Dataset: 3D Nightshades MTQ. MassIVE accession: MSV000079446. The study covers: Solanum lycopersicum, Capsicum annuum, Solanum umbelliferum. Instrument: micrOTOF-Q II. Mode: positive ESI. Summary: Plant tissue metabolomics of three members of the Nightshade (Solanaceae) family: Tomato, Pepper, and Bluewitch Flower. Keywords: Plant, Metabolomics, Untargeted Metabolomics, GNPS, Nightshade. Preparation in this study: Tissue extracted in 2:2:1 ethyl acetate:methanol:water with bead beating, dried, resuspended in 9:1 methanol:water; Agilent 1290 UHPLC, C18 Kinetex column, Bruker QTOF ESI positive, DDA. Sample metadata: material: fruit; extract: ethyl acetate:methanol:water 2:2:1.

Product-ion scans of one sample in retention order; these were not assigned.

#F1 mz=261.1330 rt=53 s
| m/z | rel. int. |
|---|---|
| 95.060 | 54 |
| 117.032 | 34 |
| 121.030 | 77 |
| 125.015 | 51 |
| 133.067 | 51 |
| 143.080 | 48 |
| 145.028 | 132 |
| 146.080 | 33 |
| 170.063 | 84 |
| 177.056 | 41 |
| 206.102 | 56 |
| 261.131 | 999 |

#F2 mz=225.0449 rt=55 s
| m/z | rel. int. |
|---|---|
| 95.054 | 104 |
| 105.040 | 138 |
| 111.981 | 65 |
| 118.064 | 55 |
| 120.075 | 53 |
| 121.025 | 84 |
| 123.049 | 78 |
| 151.039 | 379 |
| 152.042 | 68 |
| 179.033 | 528 |
| 180.048 | 104 |
| 207.029 | 999 |
| 208.037 | 112 |

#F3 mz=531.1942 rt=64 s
| m/z | rel. int. |
|---|---|
| 132.082 | 28 |
| 144.082 | 52 |
| 145.031 | 34 |
| 146.060 | 255 |
| 147.067 | 32 |
| 159.093 | 51 |
| 170.064 | 26 |
| 177.052 | 40 |
| 188.072 | 999 |
| 189.075 | 187 |
| 204.085 | 25 |
| 205.098 | 142 |
| 230.071 | 26 |
| 248.148 | 25 |
| 265.163 | 30 |
| 267.163 | 27 |
| 341.090 | 21 |

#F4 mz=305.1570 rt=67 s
| m/z | rel. int. |
|---|---|
| 137.060 | 37 |
| 144.078 | 31 |
| 146.080 | 38 |
| 160.052 | 115 |
| 165.100 | 38 |
| 192.078 | 23 |
| 224.096 | 51 |
| 240.181 | 30 |
| 286.184 | 44 |
| 305.160 | 999 |

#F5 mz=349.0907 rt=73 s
| m/z | rel. int. |
|---|---|
| 109.106 | 89 |
| 139.000 | 60 |
| 147.043 | 101 |
| 154.026 | 73 |
| 163.077 | 62 |
| 177.043 | 52 |
| 197.048 | 57 |
| 209.161 | 120 |
| 236.080 | 54 |
| 253.106 | 58 |
| 270.100 | 74 |
| 288.104 | 92 |
| 289.132 | 54 |
| 292.124 | 85 |
| 311.104 | 65 |
| 333.139 | 73 |
| 347.157 | 74 |
| 349.093 | 999 |

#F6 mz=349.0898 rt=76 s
| m/z | rel. int. |
|---|---|
| 101.044 | 142 |
| 109.061 | 89 |
| 127.037 | 106 |
| 133.104 | 80 |
| 142.015 | 80 |
| 159.026 | 93 |
| 163.072 | 163 |
| 164.081 | 83 |
| 227.101 | 66 |
| 239.118 | 72 |
| 257.065 | 85 |
| 287.144 | 95 |
| 288.107 | 275 |
| 329.144 | 83 |
| 341.064 | 78 |
| 346.154 | 74 |
| 347.169 | 97 |
| 349.088 | 999 |

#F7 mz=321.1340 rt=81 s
| m/z | rel. int. |
|---|---|
| 91.057 | 100 |
| 117.030 | 124 |
| 120.082 | 113 |
| 128.106 | 107 |
| 132.084 | 113 |
| 145.031 | 628 |
| 146.055 | 111 |
| 147.041 | 111 |
| 149.058 | 113 |
| 161.066 | 89 |
| 177.054 | 188 |
| 222.155 | 94 |
| 231.079 | 94 |
| 261.127 | 299 |
| 278.126 | 89 |
| 303.064 | 100 |
| 319.139 | 999 |
| 321.130 | 665 |

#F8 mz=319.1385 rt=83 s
| m/z | rel. int. |
|---|---|
| 107.043 | 18 |
| 123.042 | 29 |
| 132.037 | 14 |
| 145.034 | 14 |
| 146.059 | 29 |
| 187.108 | 26 |
| 203.002 | 20 |
| 206.157 | 20 |
| 219.079 | 17 |
| 231.080 | 20 |
| 256.111 | 29 |
| 261.136 | 219 |
| 262.140 | 40 |
| 263.131 | 20 |
| 277.133 | 32 |
| 284.110 | 15 |
| 302.125 | 32 |
| 319.138 | 999 |

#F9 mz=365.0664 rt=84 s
| m/z | rel. int. |
|---|---|
| 103.053 | 252 |
| 136.060 | 227 |
| 137.060 | 288 |
| 138.054 | 202 |
| 145.025 | 313 |
| 149.097 | 318 |
| 177.058 | 217 |
| 204.124 | 505 |
| 221.014 | 267 |
| 262.097 | 207 |
| 287.096 | 293 |
| 288.069 | 237 |
| 299.130 | 212 |
| 305.152 | 217 |
| 309.087 | 303 |
| 323.151 | 257 |
| 362.222 | 595 |
| 363.156 | 999 |

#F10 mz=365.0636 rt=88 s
| m/z | rel. int. |
|---|---|
| 120.070 | 83 |
| 136.063 | 369 |
| 137.061 | 531 |
| 145.025 | 162 |
| 147.050 | 185 |
| 153.072 | 121 |
| 177.060 | 181 |
| 184.098 | 95 |
| 204.122 | 719 |
| 262.118 | 95 |
| 267.136 | 95 |
| 279.073 | 99 |
| 299.189 | 92 |
| 305.158 | 191 |
| 329.103 | 95 |
| 331.173 | 159 |
| 363.164 | 999 |

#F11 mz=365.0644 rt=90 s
| m/z | rel. int. |
|---|---|
| 120.083 | 214 |
| 136.063 | 999 |
| 145.028 | 649 |
| 177.055 | 822 |
| 178.057 | 262 |
| 189.063 | 177 |
| 203.051 | 209 |
| 204.125 | 524 |
| 218.101 | 185 |
| 246.125 | 266 |
| 248.130 | 165 |
| 279.078 | 177 |
| 305.162 | 471 |
| 314.106 | 169 |
| 327.099 | 173 |
| 331.160 | 193 |
| 362.200 | 354 |
| 363.172 | 975 |

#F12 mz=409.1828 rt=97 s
| m/z | rel. int. |
|---|---|
| 105.071 | 21 |
| 121.098 | 24 |
| 125.051 | 25 |
| 147.117 | 22 |
| 148.065 | 22 |
| 159.086 | 19 |
| 169.125 | 28 |
| 187.043 | 30 |
| 203.050 | 36 |
| 209.160 | 28 |
| 229.123 | 43 |
| 230.037 | 22 |
| 268.078 | 27 |
| 305.140 | 21 |
| 363.112 | 24 |
| 406.208 | 29 |
| 407.181 | 129 |
| 409.184 | 999 |

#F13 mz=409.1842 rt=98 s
| m/z | rel. int. |
|---|---|
| 109.032 | 20 |
| 127.040 | 20 |
| 135.119 | 34 |
| 137.076 | 18 |
| 173.128 | 21 |
| 203.055 | 36 |
| 206.116 | 16 |
| 210.089 | 29 |
| 228.071 | 18 |
| 262.147 | 40 |
| 268.084 | 25 |
| 269.084 | 20 |
| 305.114 | 31 |
| 309.112 | 16 |
| 349.186 | 21 |
| 392.174 | 34 |
| 407.189 | 87 |
| 409.185 | 999 |

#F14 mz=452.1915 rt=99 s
| m/z | rel. int. |
|---|---|
| 125.093 | 46 |
| 144.102 | 155 |
| 237.151 | 58 |
| 270.137 | 31 |
| 288.148 | 157 |
| 289.150 | 62 |
| 299.058 | 162 |
| 300.062 | 72 |
| 313.073 | 46 |
| 329.067 | 176 |
| 330.069 | 92 |
| 353.066 | 51 |
| 354.069 | 44 |
| 395.062 | 45 |
| 413.090 | 33 |
| 431.099 | 40 |
| 449.242 | 34 |
| 452.193 | 999 |

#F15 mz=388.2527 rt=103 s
| m/z | rel. int. |
|---|---|
| 95.085 | 999 |
| 105.067 | 133 |
| 107.086 | 174 |
| 109.093 | 154 |
| 119.087 | 272 |
| 123.082 | 767 |
| 125.092 | 117 |
| 131.083 | 124 |
| 135.117 | 165 |
| 137.095 | 138 |
| 147.116 | 269 |
| 149.098 | 476 |
| 161.133 | 145 |
| 165.124 | 116 |
| 189.129 | 166 |
| 207.140 | 600 |
| 208.143 | 119 |
| 209.154 | 152 |

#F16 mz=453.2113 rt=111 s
| m/z | rel. int. |
|---|---|
| 95.067 | 13 |
| 107.045 | 11 |
| 113.069 | 22 |
| 151.046 | 12 |
| 153.019 | 12 |
| 215.072 | 11 |
| 230.080 | 14 |
| 243.074 | 12 |
| 248.135 | 18 |
| 289.075 | 42 |
| 299.053 | 18 |
| 300.058 | 20 |
| 326.074 | 12 |
| 330.074 | 20 |
| 355.070 | 11 |
| 393.216 | 19 |
| 451.214 | 98 |
| 453.211 | 999 |

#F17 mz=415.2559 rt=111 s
| m/z | rel. int. |
|---|---|
| 105.032 | 158 |
| 120.055 | 77 |
| 124.045 | 79 |
| 133.072 | 51 |
| 137.089 | 75 |
| 147.047 | 87 |
| 159.109 | 47 |
| 197.079 | 113 |
| 208.080 | 49 |
| 216.126 | 58 |
| 248.132 | 173 |
| 251.161 | 64 |
| 252.121 | 87 |
| 315.100 | 81 |
| 325.085 | 64 |
| 412.194 | 130 |
| 413.214 | 999 |

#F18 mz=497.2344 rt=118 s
| m/z | rel. int. |
|---|---|
| 146.084 | 46 |
| 156.065 | 41 |
| 178.086 | 43 |
| 221.147 | 34 |
| 224.114 | 36 |
| 227.092 | 42 |
| 243.110 | 45 |
| 267.132 | 42 |
| 273.118 | 38 |
| 296.179 | 41 |
| 297.117 | 47 |
| 347.127 | 35 |
| 349.175 | 52 |
| 437.232 | 98 |
| 493.246 | 43 |
| 494.256 | 48 |
| 495.242 | 999 |
| 497.236 | 262 |

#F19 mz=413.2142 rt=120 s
| m/z | rel. int. |
|---|---|
| 108.076 | 22 |
| 124.039 | 23 |
| 138.051 | 11 |
| 160.040 | 10 |
| 176.059 | 12 |
| 244.025 | 16 |
| 245.115 | 10 |
| 249.054 | 14 |
| 253.150 | 15 |
| 273.217 | 10 |
| 280.058 | 26 |
| 285.106 | 12 |
| 286.103 | 13 |
| 321.178 | 12 |
| 366.121 | 11 |
| 410.213 | 33 |
| 411.197 | 246 |
| 413.214 | 999 |

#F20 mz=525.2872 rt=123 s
| m/z | rel. int. |
|---|---|
| 106.023 | 44 |
| 124.046 | 46 |
| 127.040 | 74 |
| 131.051 | 73 |
| 157.068 | 40 |
| 160.078 | 55 |
| 189.090 | 78 |
| 201.095 | 53 |
| 202.107 | 39 |
| 219.102 | 416 |
| 220.108 | 137 |
| 232.133 | 95 |
| 251.084 | 51 |
| 268.085 | 121 |
| 473.153 | 76 |
| 474.156 | 51 |
| 523.269 | 42 |
| 525.287 | 999 |

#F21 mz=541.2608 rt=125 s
| m/z | rel. int. |
|---|---|
| 109.026 | 70 |
| 135.115 | 63 |
| 137.065 | 65 |
| 175.074 | 114 |
| 182.073 | 63 |
| 219.103 | 58 |
| 233.133 | 59 |
| 246.142 | 57 |
| 262.103 | 59 |
| 268.075 | 54 |
| 269.094 | 67 |
| 271.116 | 55 |
| 274.124 | 52 |
| 481.260 | 94 |
| 537.282 | 69 |
| 538.270 | 54 |
| 539.264 | 999 |
| 541.261 | 140 |

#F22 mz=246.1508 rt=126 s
| m/z | rel. int. |
|---|---|
| 91.053 | 112 |
| 93.069 | 140 |
| 94.070 | 35 |
| 103.053 | 35 |
| 120.085 | 21 |
| 124.112 | 999 |
| 125.117 | 51 |
| 154.074 | 74 |
| 246.153 | 563 |

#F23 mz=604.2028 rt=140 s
| m/z | rel. int. |
|---|---|
| 144.102 | 143 |
| 177.053 | 143 |
| 265.152 | 46 |
| 267.095 | 46 |
| 270.132 | 44 |
| 274.048 | 52 |
| 288.146 | 986 |
| 289.149 | 130 |
| 317.068 | 999 |
| 318.067 | 229 |
| 319.049 | 42 |
| 325.103 | 74 |
| 361.111 | 47 |
| 371.167 | 43 |
| 461.102 | 62 |
| 601.272 | 71 |
| 602.288 | 42 |
| 604.202 | 352 |

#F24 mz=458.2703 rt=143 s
| m/z | rel. int. |
|---|---|
| 107.083 | 60 |
| 109.101 | 90 |
| 137.094 | 167 |
| 144.104 | 204 |
| 152.068 | 43 |
| 177.067 | 44 |
| 193.162 | 87 |
| 288.147 | 426 |
| 289.149 | 81 |
| 306.154 | 312 |
| 307.161 | 63 |
| 369.133 | 148 |
| 381.137 | 295 |
| 382.141 | 95 |
| 399.142 | 204 |
| 400.148 | 63 |
| 440.272 | 52 |
| 458.275 | 999 |

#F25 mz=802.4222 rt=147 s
| m/z | rel. int. |
|---|---|
| 105.070 | 38 |
| 109.099 | 30 |
| 131.088 | 39 |
| 144.102 | 227 |
| 145.105 | 38 |
| 246.135 | 34 |
| 281.190 | 34 |
| 288.144 | 214 |
| 289.150 | 30 |
| 299.200 | 32 |
| 304.141 | 271 |
| 305.141 | 63 |
| 306.155 | 999 |
| 307.159 | 154 |
| 468.210 | 33 |
| 784.413 | 63 |
| 785.419 | 35 |
| 802.423 | 293 |

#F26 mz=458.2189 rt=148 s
| m/z | rel. int. |
|---|---|
| 119.086 | 26 |
| 219.087 | 23 |
| 245.096 | 24 |
| 290.092 | 32 |
| 291.100 | 39 |
| 309.106 | 70 |
| 337.104 | 33 |
| 349.106 | 23 |
| 366.111 | 57 |
| 369.132 | 299 |
| 370.141 | 53 |
| 381.133 | 999 |
| 382.137 | 295 |
| 383.143 | 42 |
| 399.143 | 348 |
| 400.150 | 80 |
| 401.156 | 33 |
| 458.223 | 35 |

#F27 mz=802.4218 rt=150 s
| m/z | rel. int. |
|---|---|
| 95.082 | 30 |
| 107.086 | 35 |
| 127.040 | 32 |
| 144.102 | 201 |
| 241.073 | 43 |
| 246.133 | 43 |
| 253.194 | 37 |
| 288.144 | 191 |
| 289.148 | 37 |
| 299.197 | 34 |
| 304.139 | 205 |
| 305.141 | 39 |
| 306.155 | 999 |
| 307.159 | 159 |
| 468.210 | 41 |
| 784.416 | 59 |
| 785.416 | 29 |
| 802.424 | 350 |

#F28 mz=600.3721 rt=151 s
| m/z | rel. int. |
|---|---|
| 106.027 | 132 |
| 113.059 | 245 |
| 114.062 | 115 |
| 119.086 | 104 |
| 124.045 | 148 |
| 130.054 | 87 |
| 149.099 | 93 |
| 250.068 | 195 |
| 251.084 | 102 |
| 268.086 | 206 |
| 294.132 | 91 |
| 297.179 | 87 |
| 343.232 | 111 |
| 347.106 | 85 |
| 362.239 | 89 |
| 598.246 | 122 |
| 598.347 | 89 |
| 600.374 | 999 |

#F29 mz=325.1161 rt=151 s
| m/z | rel. int. |
|---|---|
| 91.053 | 57 |
| 93.068 | 108 |
| 94.075 | 33 |
| 96.081 | 23 |
| 109.099 | 27 |
| 124.112 | 999 |
| 125.115 | 99 |
| 137.095 | 44 |
| 140.113 | 23 |
| 197.146 | 27 |
| 323.199 | 23 |

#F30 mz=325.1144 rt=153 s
| m/z | rel. int. |
|---|---|
| 91.049 | 206 |
| 124.112 | 999 |
| 127.036 | 439 |
| 145.050 | 217 |

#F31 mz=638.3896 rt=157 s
| m/z | rel. int. |
|---|---|
| 93.069 | 64 |
| 96.080 | 91 |
| 106.028 | 63 |
| 124.040 | 135 |
| 124.113 | 999 |
| 125.116 | 161 |
| 142.123 | 468 |
| 238.150 | 67 |
| 250.073 | 91 |
| 268.084 | 434 |
| 288.146 | 89 |
| 304.142 | 67 |
| 306.158 | 164 |
| 458.325 | 329 |
| 459.330 | 93 |
| 460.342 | 176 |
| 476.335 | 86 |
| 638.392 | 369 |

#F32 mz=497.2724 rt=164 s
| m/z | rel. int. |
|---|---|
| 113.059 | 166 |
| 127.072 | 350 |
| 135.084 | 164 |
| 145.087 | 949 |
| 147.043 | 811 |
| 161.065 | 186 |
| 161.129 | 195 |
| 171.045 | 235 |
| 177.060 | 182 |
| 189.055 | 999 |
| 190.060 | 175 |
| 209.064 | 160 |
| 213.055 | 267 |
| 255.065 | 359 |
| 268.080 | 166 |
| 291.087 | 180 |
| 309.100 | 318 |
| 495.171 | 182 |

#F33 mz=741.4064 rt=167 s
| m/z | rel. int. |
|---|---|
| 91.051 | 124 |
| 97.028 | 86 |
| 107.085 | 107 |
| 119.087 | 137 |
| 124.042 | 102 |
| 147.043 | 266 |
| 147.114 | 183 |
| 159.119 | 115 |
| 161.130 | 314 |
| 173.136 | 99 |
| 185.134 | 85 |
| 253.192 | 207 |
| 255.211 | 999 |
| 256.217 | 225 |
| 269.229 | 240 |
| 273.224 | 114 |
| 400.280 | 98 |
| 435.274 | 206 |

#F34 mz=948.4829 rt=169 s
| m/z | rel. int. |
|---|---|
| 97.030 | 32 |
| 109.030 | 31 |
| 127.040 | 49 |
| 144.101 | 121 |
| 145.101 | 28 |
| 241.072 | 37 |
| 246.137 | 51 |
| 288.146 | 47 |
| 304.142 | 39 |
| 306.155 | 159 |
| 450.197 | 198 |
| 451.200 | 49 |
| 466.191 | 179 |
| 467.194 | 50 |
| 468.207 | 999 |
| 469.211 | 229 |
| 470.209 | 53 |
| 948.484 | 156 |

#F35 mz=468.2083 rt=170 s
| m/z | rel. int. |
|---|---|
| 93.070 | 49 |
| 95.085 | 63 |
| 106.077 | 44 |
| 121.099 | 76 |
| 135.074 | 74 |
| 139.022 | 49 |
| 144.103 | 71 |
| 177.050 | 78 |
| 283.203 | 45 |
| 288.146 | 74 |
| 306.153 | 110 |
| 333.094 | 59 |
| 335.091 | 63 |
| 407.198 | 56 |
| 432.177 | 104 |
| 450.199 | 216 |
| 451.204 | 75 |
| 468.207 | 999 |

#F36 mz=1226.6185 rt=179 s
| m/z | rel. int. |
|---|---|
| 127.039 | 44 |
| 129.055 | 57 |
| 144.102 | 356 |
| 288.149 | 83 |
| 304.140 | 41 |
| 306.156 | 85 |
| 450.195 | 409 |
| 451.202 | 76 |
| 466.190 | 96 |
| 468.205 | 999 |
| 469.210 | 177 |
| 470.215 | 35 |
| 596.250 | 55 |
| 614.268 | 78 |
| 738.446 | 42 |
| 756.451 | 49 |
| 757.447 | 35 |
| 1226.615 | 328 |

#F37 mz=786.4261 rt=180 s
| m/z | rel. int. |
|---|---|
| 105.070 | 36 |
| 107.085 | 49 |
| 115.038 | 38 |
| 121.101 | 67 |
| 144.102 | 195 |
| 246.138 | 57 |
| 288.146 | 87 |
| 304.140 | 103 |
| 306.154 | 356 |
| 307.158 | 36 |
| 450.197 | 268 |
| 451.198 | 54 |
| 466.193 | 183 |
| 467.191 | 42 |
| 468.208 | 999 |
| 469.211 | 190 |
| 470.211 | 37 |
| 786.428 | 223 |

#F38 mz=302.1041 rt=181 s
| m/z | rel. int. |
|---|---|
| 105.069 | 999 |
| 107.081 | 375 |
| 109.022 | 361 |
| 121.104 | 361 |
| 137.037 | 375 |
| 165.086 | 444 |
| 177.076 | 416 |
| 183.029 | 541 |
| 195.124 | 583 |
| 247.056 | 666 |
| 255.217 | 624 |
| 256.099 | 458 |
| 265.202 | 402 |
| 275.067 | 569 |

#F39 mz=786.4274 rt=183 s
| m/z | rel. int. |
|---|---|
| 105.070 | 23 |
| 121.099 | 61 |
| 144.102 | 92 |
| 145.103 | 22 |
| 246.137 | 53 |
| 288.147 | 37 |
| 304.143 | 41 |
| 306.155 | 214 |
| 307.157 | 24 |
| 432.184 | 42 |
| 450.195 | 193 |
| 451.199 | 44 |
| 466.189 | 199 |
| 467.190 | 54 |
| 468.206 | 999 |
| 469.209 | 199 |
| 470.211 | 51 |
| 786.423 | 159 |

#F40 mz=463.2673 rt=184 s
| m/z | rel. int. |
|---|---|
| 91.051 | 295 |
| 93.070 | 282 |
| 108.090 | 365 |
| 121.096 | 307 |
| 130.047 | 275 |
| 133.103 | 378 |
| 147.120 | 435 |
| 157.094 | 250 |
| 159.117 | 282 |
| 213.162 | 288 |
| 246.151 | 263 |
| 255.209 | 647 |
| 288.136 | 506 |
| 298.113 | 250 |
| 306.152 | 230 |
| 414.214 | 275 |
| 443.248 | 237 |
| 450.196 | 999 |

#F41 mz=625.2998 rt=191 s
| m/z | rel. int. |
|---|---|
| 107.085 | 27 |
| 119.088 | 27 |
| 173.136 | 29 |
| 204.981 | 28 |
| 274.934 | 33 |
| 289.943 | 34 |
| 393.968 | 52 |
| 413.977 | 29 |
| 415.973 | 52 |
| 455.991 | 26 |
| 475.999 | 56 |
| 477.989 | 79 |
| 540.005 | 178 |
| 541.008 | 37 |
| 558.010 | 60 |
| 622.031 | 999 |
| 622.398 | 26 |
| 623.034 | 315 |

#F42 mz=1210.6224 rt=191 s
| m/z | rel. int. |
|---|---|
| 124.039 | 137 |
| 127.039 | 127 |
| 129.056 | 73 |
| 144.101 | 163 |
| 250.072 | 369 |
| 268.084 | 424 |
| 271.244 | 77 |
| 306.160 | 163 |
| 430.134 | 397 |
| 431.141 | 160 |
| 450.198 | 345 |
| 451.198 | 87 |
| 466.198 | 72 |
| 468.206 | 999 |
| 469.208 | 210 |
| 614.272 | 72 |
| 683.322 | 79 |
| 1210.618 | 209 |

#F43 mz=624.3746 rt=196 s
| m/z | rel. int. |
|---|---|
| 115.039 | 36 |
| 121.102 | 36 |
| 144.102 | 41 |
| 246.136 | 26 |
| 288.144 | 63 |
| 290.932 | 34 |
| 304.143 | 261 |
| 305.147 | 28 |
| 306.156 | 753 |
| 307.159 | 92 |
| 351.961 | 29 |
| 455.991 | 45 |
| 475.995 | 47 |
| 477.988 | 57 |
| 540.007 | 155 |
| 558.016 | 65 |
| 622.030 | 999 |
| 624.372 | 249 |

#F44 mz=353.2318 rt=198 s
| m/z | rel. int. |
|---|---|
| 163.038 | 48 |
| 207.073 | 49 |
| 351.211 | 179 |
| 353.228 | 999 |

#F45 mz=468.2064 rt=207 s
| m/z | rel. int. |
|---|---|
| 84.081 | 12 |
| 127.036 | 22 |
| 142.083 | 23 |
| 144.102 | 142 |
| 145.031 | 15 |
| 177.055 | 10 |
| 270.132 | 18 |
| 288.145 | 55 |
| 289.163 | 13 |
| 306.161 | 60 |
| 307.166 | 15 |
| 414.168 | 13 |
| 432.184 | 71 |
| 433.195 | 12 |
| 450.197 | 296 |
| 451.203 | 38 |
| 452.211 | 18 |
| 468.208 | 999 |

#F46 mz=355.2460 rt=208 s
| m/z | rel. int. |
|---|---|
| 145.035 | 30 |
| 175.034 | 37 |
| 179.075 | 40 |
| 205.171 | 36 |
| 352.219 | 162 |
| 353.222 | 60 |
| 355.244 | 999 |

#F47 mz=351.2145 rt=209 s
| m/z | rel. int. |
|---|---|
| 120.076 | 38 |
| 224.114 | 28 |
| 279.217 | 36 |
| 281.170 | 36 |
| 336.091 | 36 |
| 349.197 | 26 |
| 351.215 | 999 |

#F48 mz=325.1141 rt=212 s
| m/z | rel. int. |
|---|---|
| 97.030 | 75 |
| 109.028 | 91 |
| 117.035 | 317 |
| 118.041 | 108 |
| 127.038 | 150 |
| 129.042 | 46 |
| 134.039 | 81 |
| 137.065 | 53 |
| 145.030 | 999 |
| 146.032 | 144 |
| 149.063 | 115 |
| 150.067 | 65 |
| 177.055 | 379 |
| 178.047 | 37 |
| 231.067 | 63 |
| 259.109 | 63 |

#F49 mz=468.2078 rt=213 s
| m/z | rel. int. |
|---|---|
| 144.102 | 118 |
| 158.085 | 68 |
| 159.117 | 60 |
| 199.150 | 131 |
| 209.134 | 191 |
| 211.151 | 85 |
| 213.165 | 140 |
| 227.150 | 150 |
| 241.189 | 68 |
| 295.235 | 61 |
| 319.243 | 411 |
| 320.245 | 109 |
| 337.254 | 586 |
| 338.259 | 157 |
| 412.284 | 790 |
| 413.288 | 203 |
| 450.198 | 204 |
| 468.207 | 999 |

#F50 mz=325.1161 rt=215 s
| m/z | rel. int. |
|---|---|
| 85.023 | 34 |
| 109.026 | 31 |
| 117.033 | 178 |
| 118.031 | 49 |
| 137.068 | 47 |
| 145.028 | 999 |
| 146.032 | 99 |
| 149.059 | 168 |
| 177.057 | 981 |
| 178.055 | 164 |
| 218.005 | 145 |
| 219.072 | 38 |
| 231.073 | 62 |
| 247.053 | 37 |
| 250.025 | 55 |
| 251.042 | 41 |
| 261.010 | 47 |
| 293.037 | 80 |

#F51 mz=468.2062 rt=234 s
| m/z | rel. int. |
|---|---|
| 109.030 | 12 |
| 123.088 | 12 |
| 142.090 | 28 |
| 144.101 | 103 |
| 145.107 | 31 |
| 227.135 | 11 |
| 246.133 | 13 |
| 249.157 | 14 |
| 270.143 | 15 |
| 288.142 | 47 |
| 306.155 | 85 |
| 337.255 | 14 |
| 432.181 | 65 |
| 433.176 | 13 |
| 450.198 | 274 |
| 451.205 | 77 |
| 466.205 | 15 |
| 468.205 | 999 |

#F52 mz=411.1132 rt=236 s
| m/z | rel. int. |
|---|---|
| 97.029 | 139 |
| 98.023 | 83 |
| 109.029 | 54 |
| 116.072 | 107 |
| 117.018 | 74 |
| 127.043 | 198 |
| 137.059 | 104 |
| 161.082 | 96 |
| 171.029 | 96 |
| 335.234 | 59 |
| 409.256 | 999 |

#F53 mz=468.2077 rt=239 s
| m/z | rel. int. |
|---|---|
| 84.074 | 29 |
| 97.028 | 42 |
| 133.107 | 27 |
| 144.103 | 132 |
| 184.104 | 34 |
| 215.177 | 30 |
| 271.135 | 29 |
| 288.140 | 64 |
| 289.156 | 29 |
| 306.156 | 65 |
| 307.161 | 38 |
| 322.164 | 22 |
| 432.189 | 88 |
| 450.195 | 319 |
| 451.207 | 35 |
| 466.293 | 31 |
| 468.207 | 999 |

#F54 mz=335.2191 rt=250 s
| m/z | rel. int. |
|---|---|
| 160.051 | 170 |
| 192.068 | 48 |
| 319.230 | 51 |
| 320.229 | 34 |
| 335.220 | 999 |

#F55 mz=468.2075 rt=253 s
| m/z | rel. int. |
|---|---|
| 84.071 | 30 |
| 116.072 | 50 |
| 144.104 | 101 |
| 252.117 | 46 |
| 270.109 | 35 |
| 288.150 | 114 |
| 306.159 | 112 |
| 307.160 | 32 |
| 333.216 | 34 |
| 351.248 | 55 |
| 414.173 | 43 |
| 450.191 | 241 |
| 451.199 | 45 |
| 465.286 | 51 |
| 466.281 | 52 |
| 468.206 | 999 |

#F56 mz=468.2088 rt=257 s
| m/z | rel. int. |
|---|---|
| 116.075 | 36 |
| 144.101 | 142 |
| 171.112 | 68 |
| 189.162 | 43 |
| 228.105 | 43 |
| 272.130 | 45 |
| 288.141 | 151 |
| 414.165 | 39 |
| 432.193 | 52 |
| 450.194 | 220 |
| 451.215 | 66 |
| 468.202 | 999 |

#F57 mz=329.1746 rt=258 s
| m/z | rel. int. |
|---|---|
| 93.070 | 76 |
| 98.983 | 999 |
| 109.099 | 72 |
| 116.994 | 50 |
| 119.086 | 93 |
| 131.089 | 113 |
| 145.104 | 30 |
| 212.096 | 31 |
| 259.203 | 33 |
| 289.141 | 32 |

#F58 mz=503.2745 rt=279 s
| m/z | rel. int. |
|---|---|
| 98.986 | 78 |
| 118.087 | 50 |
| 123.087 | 67 |
| 135.095 | 61 |
| 179.147 | 146 |
| 275.195 | 57 |
| 303.267 | 241 |
| 304.280 | 51 |
| 331.265 | 999 |
| 332.270 | 310 |
| 333.285 | 74 |
| 347.257 | 49 |
| 349.277 | 239 |
| 369.267 | 65 |
| 405.302 | 202 |
| 406.301 | 93 |
| 412.239 | 66 |
| 423.312 | 142 |

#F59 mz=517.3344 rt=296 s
| m/z | rel. int. |
|---|---|
| 95.084 | 37 |
| 105.070 | 37 |
| 107.086 | 54 |
| 109.101 | 52 |
| 119.085 | 31 |
| 121.101 | 41 |
| 124.999 | 113 |
| 133.100 | 30 |
| 135.118 | 45 |
| 149.132 | 27 |
| 184.075 | 999 |
| 185.081 | 33 |
| 243.212 | 37 |
| 261.222 | 184 |
| 262.224 | 25 |
| 335.258 | 41 |
| 337.274 | 30 |
| 502.333 | 24 |

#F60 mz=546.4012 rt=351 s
| m/z | rel. int. |
|---|---|
| 104.106 | 261 |
| 121.068 | 377 |
| 146.984 | 129 |
| 149.099 | 169 |
| 159.122 | 175 |
| 196.114 | 202 |
| 197.127 | 159 |
| 247.210 | 771 |
| 291.233 | 404 |
| 292.246 | 169 |
| 317.177 | 248 |
| 335.186 | 275 |
| 372.244 | 159 |
| 403.233 | 232 |
| 487.276 | 999 |
| 488.285 | 159 |
| 543.340 | 142 |
| 544.414 | 132 |

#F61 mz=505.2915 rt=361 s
| m/z | rel. int. |
|---|---|
| 98.983 | 80 |
| 107.085 | 25 |
| 123.082 | 22 |
| 179.145 | 86 |
| 277.220 | 83 |
| 333.280 | 999 |
| 334.284 | 182 |
| 351.290 | 80 |
| 389.306 | 30 |
| 407.313 | 227 |
| 408.319 | 53 |
| 487.281 | 38 |
| 505.296 | 50 |

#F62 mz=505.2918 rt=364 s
| m/z | rel. int. |
|---|---|
| 98.984 | 106 |
| 123.080 | 25 |
| 179.145 | 55 |
| 277.219 | 94 |
| 333.280 | 999 |
| 334.284 | 210 |
| 335.292 | 34 |
| 351.292 | 102 |
| 352.292 | 34 |
| 389.302 | 48 |
| 407.318 | 235 |
| 408.320 | 84 |
| 409.320 | 22 |
| 487.284 | 28 |
| 502.385 | 21 |
| 505.298 | 53 |

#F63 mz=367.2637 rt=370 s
| m/z | rel. int. |
|---|---|
| 91.055 | 97 |
| 105.071 | 118 |
| 107.078 | 75 |
| 119.081 | 85 |
| 122.038 | 213 |
| 129.069 | 168 |
| 131.081 | 104 |
| 137.060 | 999 |
| 138.065 | 210 |
| 145.102 | 76 |
| 157.100 | 97 |
| 158.111 | 66 |
| 195.124 | 106 |
| 209.131 | 66 |
| 221.128 | 80 |
| 228.268 | 274 |
| 229.271 | 92 |
| 305.247 | 85 |

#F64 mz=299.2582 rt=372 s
| m/z | rel. int. |
|---|---|
| 95.084 | 162 |
| 109.103 | 32 |
| 263.233 | 42 |
| 270.281 | 47 |
| 282.279 | 999 |
| 283.268 | 813 |
| 284.272 | 176 |

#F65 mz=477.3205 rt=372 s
| m/z | rel. int. |
|---|---|
| 112.995 | 31 |
| 137.060 | 64 |
| 138.067 | 39 |
| 147.044 | 47 |
| 184.095 | 30 |
| 186.081 | 19 |
| 202.108 | 59 |
| 213.172 | 29 |
| 337.272 | 80 |
| 349.271 | 26 |
| 474.350 | 19 |
| 475.328 | 22 |
| 477.318 | 999 |

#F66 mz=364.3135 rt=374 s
| m/z | rel. int. |
|---|---|
| 95.089 | 56 |
| 105.065 | 65 |
| 119.079 | 56 |
| 121.101 | 38 |
| 122.039 | 112 |
| 131.089 | 41 |
| 133.108 | 42 |
| 137.059 | 999 |
| 138.063 | 139 |
| 143.090 | 67 |
| 148.110 | 38 |
| 157.099 | 64 |
| 228.270 | 61 |
| 262.247 | 71 |
| 305.245 | 51 |

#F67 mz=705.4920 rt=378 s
| m/z | rel. int. |
|---|---|
| 95.083 | 187 |
| 119.079 | 260 |
| 121.104 | 231 |
| 123.114 | 192 |
| 133.097 | 181 |
| 135.120 | 329 |
| 147.045 | 911 |
| 147.116 | 280 |
| 148.049 | 174 |
| 161.134 | 165 |
| 217.194 | 352 |
| 235.206 | 999 |
| 253.217 | 309 |
| 364.290 | 155 |
| 469.401 | 423 |
| 470.403 | 247 |
| 487.412 | 536 |
| 488.416 | 200 |

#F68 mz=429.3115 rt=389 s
| m/z | rel. int. |
|---|---|
| 107.083 | 102 |
| 108.089 | 67 |
| 119.081 | 41 |
| 121.074 | 182 |
| 133.077 | 389 |
| 139.089 | 143 |
| 151.089 | 999 |
| 152.085 | 111 |
| 153.125 | 43 |
| 169.097 | 399 |
| 170.098 | 116 |
| 264.098 | 60 |
| 306.261 | 39 |
| 326.310 | 55 |
| 414.299 | 118 |
| 415.313 | 63 |
| 426.345 | 63 |
| 429.313 | 128 |

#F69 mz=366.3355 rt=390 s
| m/z | rel. int. |
|---|---|
| 93.070 | 57 |
| 109.064 | 65 |
| 135.111 | 43 |
| 151.077 | 34 |
| 263.203 | 999 |
| 264.208 | 245 |
| 307.265 | 798 |
| 308.270 | 226 |
| 319.267 | 73 |
| 364.312 | 46 |

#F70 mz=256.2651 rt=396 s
| m/z | rel. int. |
|---|---|
| 88.075 | 52 |
| 93.070 | 77 |
| 95.086 | 108 |
| 97.070 | 110 |
| 105.069 | 93 |
| 107.082 | 98 |
| 121.101 | 120 |
| 139.105 | 79 |
| 256.264 | 999 |

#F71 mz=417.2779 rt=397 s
| m/z | rel. int. |
|---|---|
| 91.052 | 241 |
| 105.070 | 743 |
| 109.066 | 604 |
| 119.086 | 999 |
| 131.087 | 216 |
| 133.101 | 348 |
| 135.082 | 283 |
| 143.085 | 443 |
| 145.100 | 431 |
| 147.086 | 318 |
| 149.098 | 400 |
| 157.106 | 414 |
| 159.118 | 298 |
| 169.102 | 308 |
| 189.130 | 198 |
| 195.117 | 377 |
| 222.137 | 223 |
| 247.144 | 246 |

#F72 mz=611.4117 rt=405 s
| m/z | rel. int. |
|---|---|
| 95.086 | 90 |
| 99.077 | 55 |
| 109.102 | 109 |
| 110.107 | 48 |
| 119.086 | 44 |
| 125.101 | 51 |
| 135.116 | 120 |
| 137.099 | 93 |
| 143.082 | 54 |
| 145.105 | 47 |
| 173.135 | 46 |
| 193.162 | 141 |
| 239.241 | 50 |
| 312.219 | 51 |
| 383.278 | 92 |
| 384.285 | 44 |
| 609.441 | 58 |
| 611.412 | 999 |

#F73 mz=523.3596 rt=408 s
| m/z | rel. int. |
|---|---|
| 107.086 | 19 |
| 120.078 | 19 |
| 125.082 | 14 |
| 169.108 | 20 |
| 184.074 | 20 |
| 212.149 | 15 |
| 252.160 | 29 |
| 253.158 | 18 |
| 270.282 | 82 |
| 294.171 | 143 |
| 295.169 | 30 |
| 296.185 | 40 |
| 380.252 | 21 |
| 383.353 | 15 |
| 481.371 | 15 |
| 519.336 | 20 |
| 521.337 | 18 |
| 523.359 | 999 |

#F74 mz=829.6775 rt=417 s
| m/z | rel. int. |
|---|---|
| 95.084 | 285 |
| 109.101 | 232 |
| 121.104 | 252 |
| 123.118 | 151 |
| 133.101 | 153 |
| 135.115 | 230 |
| 147.119 | 160 |
| 217.198 | 494 |
| 235.209 | 869 |
| 236.212 | 191 |
| 253.219 | 544 |
| 254.220 | 168 |
| 469.403 | 360 |
| 470.406 | 184 |
| 487.415 | 999 |
| 488.416 | 462 |
| 505.425 | 187 |
| 506.426 | 127 |
